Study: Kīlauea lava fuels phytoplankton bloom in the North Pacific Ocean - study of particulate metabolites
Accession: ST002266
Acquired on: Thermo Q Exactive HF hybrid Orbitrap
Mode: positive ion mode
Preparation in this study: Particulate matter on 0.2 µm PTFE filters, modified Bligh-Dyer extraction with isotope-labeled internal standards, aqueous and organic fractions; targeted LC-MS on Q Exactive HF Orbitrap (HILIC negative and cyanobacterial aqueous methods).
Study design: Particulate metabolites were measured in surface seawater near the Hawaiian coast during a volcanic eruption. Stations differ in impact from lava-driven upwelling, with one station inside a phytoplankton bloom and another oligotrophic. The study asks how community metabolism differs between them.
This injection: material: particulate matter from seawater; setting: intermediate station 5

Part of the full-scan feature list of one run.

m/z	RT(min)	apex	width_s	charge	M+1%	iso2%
338.7963	0.75	9.9e5	8	-	-	-
340.7933	0.75	9.7e5	7	-	-	-
146.1175	0.75	2.3e7	2	1	8	-
164.9205	0.75	8.6e6	11	-	-	-
245.1131	0.75	6.7e6	3	1	10	-
134.0812	0.75	1.3e6	3	-	-	-
187.1076	0.75	1.3e6	2	-	-	-
347.1448	0.75	1.1e6	2	-	-	-
282.8347	0.75	1.0e6	8	-	-	-
209.0841	0.76	1.4e6	3	-	-	-
353.0555	0.76	3.0e6	2	1	11	-
206.1387	0.76	1.2e6	5	-	-	-
397.0194	0.76	1.2e6	2	-	-	-
123.0405	0.77	2.3e7	12	1	14	15
144.1018	0.77	1.0e7	4	1	7	-
246.0972	0.77	6.8e6	2	1	12	-
94.0455	0.77	6.4e6	11	-	-	-
164.0668	0.77	4.3e6	11	1	7	14
268.0791	0.77	3.2e6	1	-	-	-
375.0375	0.77	2.0e6	2	-	-	-
289.1393	0.77	1.1e6	3	-	-	-
141.0508	0.77	6.2e6	12	1	11	14
100.0247	0.77	3.7e6	18	1	14	21
152.0705	0.77	3.3e6	3	-	-	-
143.9968	0.77	2.5e6	187	-	-	-
90.5264	0.77	1.4e6	258	-	-	-
95.0443	0.77	1.2e6	11	-	-	-
244.9580	0.77	1.0e6	7	1	24	89
155.0814	0.78	1.0e7	4	-	-	-
151.0614	0.78	2.7e6	5	-	-	-
138.0549	0.78	1.3e7	4	1	8	-
158.1175	0.78	1.3e6	4	-	-	-
201.1233	0.80	7.0e6	3	1	9	-
161.0630	0.80	1.9e6	4	1	7	-
157.0971	0.80	1.1e6	5	-	-	-
329.1343	0.81	4.9e6	3	1	15	-
129.0523	0.81	1.1e6	3	-	-	-
169.0720	0.82	1.1e6	5	-	-	-
124.0413	0.83	2.1e6	11	-	-	-
170.1175	0.84	2.7e6	3	1	9	-
212.1393	0.84	2.9e6	3	1	9	-
142.9385	0.85	2.3e6	17	-	-	-
168.0960	0.85	1.8e6	3	-	-	-
246.0972	0.86	8.9e6	3	1	11	-
268.0791	0.86	2.3e6	2	1	10	-
160.1332	0.87	2.7e6	4	1	8	-
112.0508	0.87	1.5e6	2	-	-	-
153.0737	0.87	2.0e7	2	1	6	-
171.0843	0.87	1.7e7	2	1	6	-
154.0771	0.87	1.7e6	2	-	-	-
172.0877	0.87	1.4e6	2	-	-	-
190.1437	0.87	1.1e6	2	-	-	-
193.0893	0.88	4.1e7	2	1	9	5
131.0703	0.88	9.4e6	2	1	6	-
166.0862	0.88	7.1e6	2	1	10	-
133.0990	0.88	4.3e6	2	1	6	-
95.0496	0.88	2.5e6	11	-	-	-
204.1230	0.88	2.4e6	2	1	8	-
303.1550	0.88	1.4e6	3	1	14	-
307.0832	0.88	1.2e6	2	2	23	-
101.0036	0.88	9.7e5	2	-	-	-
347.1449	0.88	3.0e6	2	1	15	-
132.1020	0.89	6.9e6	2	1	6	4
124.0395	0.89	5.2e6	2	1	5	-
271.1288	0.89	5.1e6	1	1	12	-
158.1176	0.89	1.8e6	2	-	-	-
130.0500	0.89	1.3e6	2	-	-	-
182.0673	0.89	1.0e6	2	-	-	-
329.1343	0.89	2.5e7	2	1	16	1
245.0987	0.89	8.8e6	2	2	21	-
259.1289	0.89	5.7e6	2	1	11	-
139.0502	0.89	4.7e6	2	1	6	-
351.1163	0.89	1.6e6	2	1	16	-
136.0618	0.90	2.5e7	2	1	5	-
167.0228	0.90	2.0e6	2	-	-	-
189.0048	0.90	1.8e6	2	-	-	-
221.0842	0.90	1.1e6	2	-	-	-
186.0549	0.90	1.0e6	2	1	11	13
204.0655	0.90	1.4e6	2	1	11	12
227.0814	0.90	1.3e6	2	1	9	15
202.0324	0.90	1.2e6	2	-	-	-
232.0604	0.90	9.7e5	2	1	11	11
113.9639	0.91	4.3e6	107	1	2	7
182.9851	0.91	2.4e6	9	-	-	-
172.9563	0.91	2.3e6	7	1	4	30
131.9743	0.91	1.5e6	9	-	-	-
152.0566	0.91	5.4e7	2	1	5	-
173.0784	0.91	1.6e7	2	1	6	1
174.0386	0.91	7.5e6	2	1	5	-
98.5125	0.91	2.1e6	4	-	-	-
151.0965	0.91	2.0e6	2	1	6	-
153.0537	0.91	1.0e6	2	-	-	-
285.1444	0.93	3.2e7	2	1	14	1
180.1018	0.97	1.0e7	2	1	11	-
182.0811	0.97	5.1e6	2	1	10	-
136.0757	0.97	1.5e6	2	1	9	-
180.0516	0.97	1.5e6	2	1	6	-
165.0546	0.97	1.1e6	2	1	9	-
357.1656	0.99	2.6e6	3	1	16	2
260.1128	1.02	1.6e7	2	1	12	1
121.0398	1.02	7.2e6	2	1	6	-
139.0501	1.02	4.5e6	2	1	6	5
285.1444	1.02	2.5e6	3	2	26	-
273.0891	1.03	2.5e6	2	1	10	-
268.1039	1.03	7.4e6	2	1	11	1
136.0618	1.03	2.0e6	2	1	5	-
217.1045	1.05	1.0e7	2	1	9	1
195.1227	1.05	1.8e6	2	1	8	-
137.0458	1.06	7.1e6	2	1	6	-
157.0835	1.07	2.2e6	4	1	5	-
199.1805	1.07	1.7e6	2	1	12	-
257.1859	1.08	1.1e6	2	1	13	-
181.1272	1.09	1.8e6	2	1	9	-
164.0566	1.10	3.8e6	2	1	6	-
128.1310	1.11	1.1e6	1	1	10	-
124.0413	1.11	1.1e6	2	-	-	-
174.1364	1.12	2.6e6	2	1	9	-
95.0496	1.12	2.4e6	13	-	-	-
120.0810	1.13	4.1e6	3	1	8	-
166.0862	1.13	5.3e6	3	1	9	-
95.0496	1.14	2.4e6	1	-	-	-
124.0412	1.15	9.4e5	1	-	-	-
285.1444	1.16	9.7e6	3	1	15	1
124.0413	1.17	9.2e5	40	-	-	-
157.0835	1.21	3.2e6	3	1	6	-
135.1016	1.21	9.3e5	3	1	7	-
95.0496	1.21	2.6e6	12	-	-	-
261.1309	1.31	2.7e6	2	1	11	-
239.1489	1.31	2.0e6	2	1	9	-
100.0761	1.31	3.6e6	4	1	5	-
239.1753	1.42	5.9e6	2	1	14	1
95.0496	1.42	2.4e6	2	-	-	-
95.0496	1.45	3.5e6	128	-	-	-
214.0894	1.45	4.6e7	154	1	11	5
118.0653	1.45	3.2e6	100	-	-	-
158.0270	1.45	2.3e6	157	1	7	5
141.0004	1.46	1.6e6	154	-	-	-
199.9879	1.56	1.2e6	161	-	-	-
171.9929	1.57	1.0e6	337	1	5	-
158.9613	1.60	1.8e6	197	-	-	-
114.0916	1.62	2.4e6	4	1	7	-
300.2017	1.63	1.9e6	3	1	13	-
305.1571	1.63	1.4e6	3	1	11	-
283.1752	1.63	1.2e6	3	1	13	-
194.0673	1.63	2.1e6	3	1	7	-
208.1160	1.94	1.0e6	3	1	9	-
191.0894	1.94	1.0e6	3	1	7	-
188.0706	1.95	1.3e6	3	1	12	-
205.0972	1.95	1.3e6	3	1	11	-
120.0238	2.00	9.6e5	70	-	-	-
149.0233	2.06	1.2e6	8	1	9	-
344.2278	2.10	2.5e6	3	1	13	-
120.0238	2.33	9.4e5	2	-	-	-
148.1057	2.36	6.4e7	4	1	1	1
165.1324	2.36	1.1e7	4	1	4	1
149.1092	2.36	6.9e6	4	1	1	-
166.1358	2.36	1.2e6	4	1	5	-
120.0238	2.36	9.9e5	2	-	-	-
147.0996	2.37	4.9e6	4	-	-	-
120.0238	2.54	9.8e5	13	1	2	-
178.1338	2.61	1.7e6	6	1	10	-
120.0238	2.67	9.5e5	5	-	-	-
120.0238	2.72	9.6e5	3	-	-	-
388.2540	2.79	1.4e6	4	1	18	-
120.0237	2.83	9.5e5	1	-	-	-
120.0238	3.06	9.3e5	2	-	-	-
120.0238	3.08	9.5e5	6	-	-	-
196.0906	3.08	1.5e6	4	1	18	2
150.0851	3.08	1.4e6	4	1	17	2
194.1176	3.57	1.2e6	157	-	-	-
432.2805	3.64	1.2e6	4	1	19	3
199.9880	3.67	1.2e6	5	-	-	-
199.9879	3.76	1.2e6	5	-	-	-
95.0496	3.79	1.4e6	3	-	-	-
199.9879	3.81	1.3e6	1	-	-	-
199.9879	3.84	1.2e6	3	-	-	-
170.1175	3.93	2.1e6	3	1	8	-
188.1281	3.93	1.4e6	3	1	10	-
95.0496	3.96	1.5e6	10	-	-	-
95.0496	3.98	1.4e6	15	-	-	-
199.9879	4.11	1.3e6	19	-	-	-
199.9880	4.21	1.3e6	4	-	-	-
383.1531	4.26	3.4e6	3	1	15	3
95.0496	4.33	1.1e6	12	-	-	-
199.9879	4.41	1.3e6	12	-	-	-
199.9879	4.46	1.3e6	2	-	-	-
199.9879	4.60	1.3e6	2	-	-	-
95.0496	4.62	1.0e6	7	-	-	-
199.9879	4.63	1.2e6	2	-	-	-
199.9879	4.67	1.3e6	3	-	-	-
199.9879	4.73	1.3e6	7	-	-	-
143.0396	4.82	1.9e6	446	-	-	-
199.9879	4.87	1.3e6	4	-	-	-
111.0205	4.87	9.8e5	26	-	-	-
199.9879	4.89	1.2e6	5	-	-	-
182.1082	4.95	1.3e6	3	1	4	-
181.1018	4.96	7.7e6	3	1	10	2
134.0902	4.96	1.9e6	3	1	8	6
133.0840	4.96	1.0e6	3	1	8	15
171.5678	4.96	9.9e5	3	2	12	-
